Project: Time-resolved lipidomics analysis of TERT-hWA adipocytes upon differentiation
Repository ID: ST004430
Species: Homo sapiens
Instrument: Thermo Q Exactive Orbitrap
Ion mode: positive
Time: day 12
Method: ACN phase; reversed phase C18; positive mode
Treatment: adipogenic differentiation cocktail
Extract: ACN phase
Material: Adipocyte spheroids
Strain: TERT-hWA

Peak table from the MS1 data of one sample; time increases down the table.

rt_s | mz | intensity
905 | 271.2272 | 3.9e4
905 | 420.2601 | 3.8e4
907 | 344.0351 | 4.0e4
910 | 480.1584 | 4.2e4
910 | 332.0059 | 4.0e4
913 | 619.5282 | 8.5e4
913 | 456.2305 | 5.7e4
913 | 352.2337 | 5.7e4
913 | 439.8725 | 4.0e4
913 | 319.2845 | 3.8e4
915 | 682.5993 | 5.5e4
915 | 427.2462 | 4.6e4
915 | 375.2146 | 4.0e4
915 | 359.2543 | 3.4e4
915 | 432.9191 | 3.4e4
918 | 628.1943 | 4.2e4
918 | 293.2100 | 3.7e4
918 | 261.1312 | 3.6e4
921 | 273.1391 | 4.3e4
926 | 801.6862 | 5.6e4
926 | 276.1195 | 3.9e4
929 | 341.1945 | 3.6e4
931 | 327.3819 | 4.0e4
931 | 312.2529 | 3.9e4
931 | 495.8347 | 3.8e4
934 | 400.8282 | 4.3e4
934 | 544.8930 | 3.9e4
934 | 421.8890 | 3.8e4
937 | 393.2878 | 4.4e4
937 | 462.1472 | 4.3e4
937 | 954.7566 | 4.0e4
939 | 309.2838 | 4.2e4
939 | 277.1779 | 3.8e4
939 | 693.8372 | 3.4e4
945 | 319.2847 | 3.8e4
945 | 582.8634 | 3.7e4
947 | 834.6812 | 8.6e4
947 | 812.6990 | 7.4e4
947 | 855.8286 | 4.2e4
947 | 417.3778 | 4.0e4
947 | 489.8772 | 3.7e4
947 | 384.3475 | 3.7e4
950 | 468.8157 | 4.9e4
950 | 513.3719 | 4.2e4
953 | 427.8473 | 3.9e4
955 | 328.3214 | 4.3e4
955 | 278.1317 | 4.3e4
955 | 562.8189 | 3.8e4
958 | 300.2538 | 4.4e4
961 | 300.1810 | 5.4e4
961 | 830.8085 | 5.1e4
961 | 295.9428 | 3.8e4
963 | 265.1050 | 3.6e4
966 | 346.0322 | 4.3e4
966 | 310.2007 | 4.0e4
969 | 390.2492 | 4.0e4
974 | 393.2877 | 4.8e4
974 | 555.1775 | 4.3e4
977 | 351.1782 | 4.1e4
977 | 688.2012 | 3.3e4
979 | 431.2387 | 5.1e4
979 | 300.2538 | 4.5e4
979 | 429.3195 | 4.1e4
979 | 640.8349 | 3.6e4
982 | 278.1317 | 4.2e4
985 | 286.2744 | 4.3e4
987 | 563.8222 | 4.6e4
987 | 305.2521 | 4.5e4
987 | 285.2427 | 4.2e4
987 | 462.1473 | 4.0e4
990 | 271.2272 | 5.0e4
990 | 1032.7741 | 4.3e4
990 | 697.8502 | 4.1e4
990 | 666.6883 | 3.6e4
993 | 300.1138 | 4.3e4
993 | 427.8473 | 3.9e4
993 | 284.1861 | 3.9e4
995 | 647.5597 | 6.5e4
995 | 337.1625 | 4.4e4
995 | 399.2004 | 4.0e4
998 | 421.8891 | 4.0e4
998 | 341.2668 | 3.9e4
998 | 441.2104 | 3.8e4
998 | 601.4725 | 3.7e4
1000 | 310.2007 | 4.6e4
1000 | 439.8724 | 4.6e4
1000 | 845.8008 | 4.3e4
1000 | 318.1188 | 3.5e4
1003 | 626.2128 | 5.5e4
1003 | 385.2929 | 4.6e4
1003 | 328.2484 | 3.7e4
1006 | 606.7879 | 3.8e4
1008 | 375.2144 | 4.1e4
1008 | 392.2288 | 3.8e4
1011 | 399.1786 | 7.5e4
1011 | 628.1938 | 4.1e4
1014 | 954.7569 | 4.7e4
1014 | 336.2384 | 4.6e4
1014 | 351.1783 | 4.3e4
1014 | 703.8680 | 3.4e4
1016 | 920.3129 | 1.1e5
1016 | 399.2004 | 4.5e4
1016 | 544.8929 | 4.3e4
1016 | 302.2330 | 4.0e4
1016 | 855.8292 | 3.9e4
1022 | 320.2436 | 4.6e4
1022 | 344.1859 | 3.4e4
1024 | 393.2880 | 5.1e4
1024 | 368.4255 | 4.9e4
1024 | 420.2601 | 4.8e4
1024 | 326.2544 | 3.9e4
1024 | 315.1499 | 3.5e4
1027 | 344.0351 | 4.5e4
1030 | 330.2643 | 4.5e4
1032 | 470.8127 | 4.8e4
1032 | 328.3214 | 3.7e4
1032 | 640.8347 | 3.6e4
1035 | 311.2207 | 4.1e4
1038 | 289.1415 | 4.0e4
1040 | 385.2925 | 3.8e4
1040 | 563.8225 | 3.8e4
1043 | 300.1138 | 3.9e4
1046 | 273.1391 | 4.6e4
1046 | 413.3229 | 3.9e4
1046 | 328.2484 | 3.9e4
1048 | 556.9440 | 4.3e4
1048 | 310.2006 | 4.2e4
1051 | 327.3820 | 4.7e4
1051 | 448.3508 | 4.1e4
1051 | 265.1050 | 4.0e4
1054 | 353.1941 | 4.3e4
1056 | 604.7908 | 4.3e4
1056 | 322.2957 | 4.1e4
1056 | 348.2023 | 3.8e4
1056 | 601.4725 | 3.8e4
1059 | 368.2925 | 4.3e4
1059 | 426.8424 | 4.1e4
1059 | 479.3942 | 3.8e4
1062 | 341.0938 | 4.1e4
1062 | 286.2744 | 3.9e4
1067 | 285.2427 | 4.7e4
1067 | 322.2229 | 4.4e4
1067 | 544.8927 | 4.2e4
1070 | 315.1499 | 3.7e4
1075 | 613.1839 | 4.6e4
1075 | 439.8725 | 4.1e4
1075 | 606.7883 | 4.1e4
1075 | 585.4777 | 3.9e4
1078 | 357.2039 | 4.6e4
1078 | 538.1643 | 4.3e4
1078 | 845.8002 | 4.0e4
1078 | 319.2847 | 4.0e4
1078 | 563.8224 | 3.9e4
1081 | 322.2957 | 4.6e4
1081 | 538.8007 | 4.4e4
1081 | 830.8088 | 4.3e4
1083 | 285.1692 | 4.9e4
1083 | 289.1776 | 3.9e4
1088 | 351.1784 | 4.7e4
1091 | 536.8786 | 4.8e4
1094 | 338.2323 | 5.3e4
1099 | 823.6799 | 7.8e4
1099 | 818.7251 | 7.3e4
1099 | 268.1547 | 6.6e4
1099 | 431.2384 | 4.8e4
1099 | 330.2642 | 3.8e4
1102 | 693.8371 | 4.1e4
1104 | 310.2007 | 5.5e4
1107 | 462.1473 | 5.2e4
1107 | 954.7569 | 5.2e4
1107 | 625.8502 | 4.3e4
1107 | 421.8890 | 4.1e4
1110 | 797.6642 | 7.8e4
1110 | 439.8725 | 4.8e4
1110 | 441.2109 | 4.1e4
1112 | 792.7089 | 7.3e4
1112 | 393.2881 | 5.1e4
1112 | 274.1889 | 4.7e4
1112 | 315.1499 | 3.9e4
1118 | 1032.7743 | 4.9e4
1120 | 300.2538 | 4.6e4
1120 | 845.8003 | 4.4e4
1123 | 499.9055 | 8.6e4
1123 | 279.1210 | 5.5e4
1123 | 319.2846 | 4.2e4
1123 | 426.8425 | 3.7e4
1126 | 329.2303 | 6.2e4
1126 | 556.9443 | 4.4e4
1126 | 888.7663 | 4.0e4
1128 | 332.9160 | 6.2e4
1128 | 301.1635 | 4.7e4
1128 | 369.2978 | 4.3e4
1128 | 489.8768 | 4.2e4
1128 | 286.2745 | 4.2e4
1128 | 353.1940 | 4.2e4
1131 | 635.8802 | 5.7e4
1131 | 495.8346 | 4.7e4
1131 | 399.2003 | 4.3e4
1131 | 307.3042 | 3.7e4
1131 | 368.8719 | 3.5e4
